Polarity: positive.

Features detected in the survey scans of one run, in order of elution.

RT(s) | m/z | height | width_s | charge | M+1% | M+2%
753 | 141.957 | 3.9e1 | 6 | - | - | -
753 | 600.465 | 3.9e1 | 21 | - | - | -
754 | 512.408 | 4.3e1 | 4 | 1 | 40 | -
754 | 125.960 | 3.5e1 | 7 | - | - | -
754 | 498.401 | 3.5e1 | 13 | - | - | -
754 | 139.924 | 3.3e1 | 55 | - | - | -
755 | 182.963 | 5.4e1 | 4 | - | - | -
755 | 528.408 | 5.0e1 | 9 | 1 | 44 | -
755 | 512.403 | 4.5e1 | 5 | 1 | 38 | -
755 | 380.326 | 3.2e1 | 15 | - | - | -
756 | 468.381 | 3.4e1 | 11 | - | - | -
756 | 184.984 | 5.9e1 | 5 | - | - | -
757 | 279.158 | 3.6e1 | 4 | - | - | -
759 | 112.518 | 3.3e1 | 31 | - | - | -
760 | 556.439 | 5.4e1 | 11 | - | - | -
760 | 184.986 | 5.3e1 | 3 | - | - | -
760 | 528.414 | 4.4e1 | 5 | - | - | -
761 | 410.350 | 3.8e1 | 5 | - | - | -
761 | 205.082 | 3.7e1 | 5 | - | - | -
761 | 366.320 | 3.6e1 | 9 | - | - | -
762 | 572.436 | 3.7e1 | 12 | - | - | -
762 | 140.997 | 4.2e1 | 20 | - | - | -
762 | 424.355 | 3.5e1 | 11 | - | - | -
763 | 182.963 | 5.9e1 | 4 | - | - | -
763 | 468.387 | 4.3e1 | 8 | - | - | -
763 | 115.966 | 3.2e1 | 6 | - | - | -
764 | 153.952 | 5.3e1 | 19 | - | - | -
765 | 143.960 | 4.4e1 | 30 | - | - | -
766 | 158.002 | 6.5e1 | 56 | - | - | -
767 | 335.279 | 3.3e1 | 3 | - | - | -
768 | 223.987 | 3.6e1 | 20 | - | - | -
768 | 556.438 | 5.2e1 | 7 | - | - | -
768 | 205.086 | 3.6e1 | 9 | - | - | -
770 | 512.410 | 5.6e1 | 15 | - | - | -
770 | 141.984 | 3.5e1 | 12 | - | - | -
770 | 528.408 | 5.6e1 | 12 | - | - | -
770 | 468.385 | 5.3e1 | 10 | - | - | -
771 | 556.433 | 4.3e1 | 7 | 1 | 40 | -
772 | 182.961 | 6.7e1 | 5 | - | - | -
772 | 600.462 | 3.6e1 | 9 | - | - | -
773 | 454.378 | 3.4e1 | 5 | - | - | -
773 | 113.014 | 3.2e1 | 23 | - | - | -
775 | 498.398 | 3.2e1 | 12 | - | - | -
775 | 184.987 | 6.4e1 | 3 | - | - | -
775 | 424.362 | 4.5e1 | 12 | - | - | -
776 | 396.338 | 4.8e1 | 18 | - | - | -
777 | 512.408 | 5.4e1 | 16 | - | - | -
777 | 140.995 | 4.8e1 | 29 | - | - | -
777 | 141.958 | 3.9e1 | 29 | - | - | -
777 | 394.340 | 3.1e1 | 27 | - | - | -
778 | 115.963 | 3.2e1 | 11 | - | - | -
778 | 440.358 | 5.2e1 | 8 | - | - | -
778 | 454.373 | 4.3e1 | 17 | - | - | -
778 | 180.951 | 3.4e1 | 10 | - | - | -
779 | 614.485 | 3.8e1 | 6 | - | - | -
780 | 468.380 | 5.4e1 | 11 | - | - | -
780 | 335.277 | 4.2e1 | 23 | - | - | -
781 | 528.414 | 4.9e1 | 18 | - | - | -
781 | 223.989 | 3.7e1 | 8 | - | - | -
782 | 139.925 | 3.3e1 | 12 | - | - | -
782 | 153.953 | 4.8e1 | 4 | - | - | -
783 | 111.520 | 5.9e1 | 48 | - | - | -
783 | 121.959 | 3.6e1 | 39 | - | - | -
784 | 115.968 | 3.8e1 | 4 | - | - | -
784 | 556.424 | 4.4e1 | 7 | - | - | -
785 | 454.369 | 3.7e1 | 7 | - | - | -
785 | 190.978 | 3.1e1 | 5 | - | - | -
786 | 570.456 | 4.2e1 | 14 | - | - | -
787 | 141.982 | 4.6e1 | 10 | - | - | -
787 | 572.435 | 3.4e1 | 11 | - | - | -
787 | 130.008 | 3.3e1 | 28 | - | - | -
787 | 141.923 | 3.3e1 | 22 | - | - | -
788 | 556.435 | 3.5e1 | 4 | - | - | -
788 | 526.421 | 3.2e1 | 8 | - | - | -
789 | 614.479 | 4.4e1 | 8 | - | - | -
790 | 512.400 | 4.3e1 | 4 | - | - | -
790 | 570.444 | 4.2e1 | 4 | - | - | -
790 | 526.427 | 3.8e1 | 4 | - | - | -
790 | 454.376 | 3.7e1 | 8 | - | - | -
791 | 111.520 | 5.0e1 | 6 | - | - | -
792 | 410.355 | 5.7e1 | 4 | - | - | -
792 | 113.014 | 4.1e1 | 13 | - | - | -
792 | 366.316 | 3.6e1 | 7 | - | - | -
792 | 125.965 | 3.4e1 | 5 | - | - | -
793 | 512.410 | 3.8e1 | 9 | - | - | -
793 | 379.302 | 3.3e1 | 6 | - | - | -
794 | 440.355 | 5.4e1 | 11 | - | - | -
794 | 484.382 | 6.2e1 | 19 | - | - | -
795 | 528.406 | 5.6e1 | 21 | - | - | -
795 | 141.986 | 3.6e1 | 4 | - | - | -
796 | 165.985 | 3.2e1 | 38 | - | - | -
796 | 115.964 | 3.9e1 | 21 | - | - | -
796 | 616.463 | 3.3e1 | 4 | - | - | -
797 | 186.977 | 4.6e1 | 5 | - | - | -
797 | 440.352 | 5.2e1 | 5 | - | - | -
797 | 396.346 | 4.9e1 | 10 | - | - | -
798 | 570.456 | 4.3e1 | 15 | - | - | -
798 | 154.970 | 3.6e1 | 7 | - | - | -
799 | 468.377 | 4.6e1 | 15 | - | - | -
800 | 182.961 | 8.1e1 | 37 | - | - | -
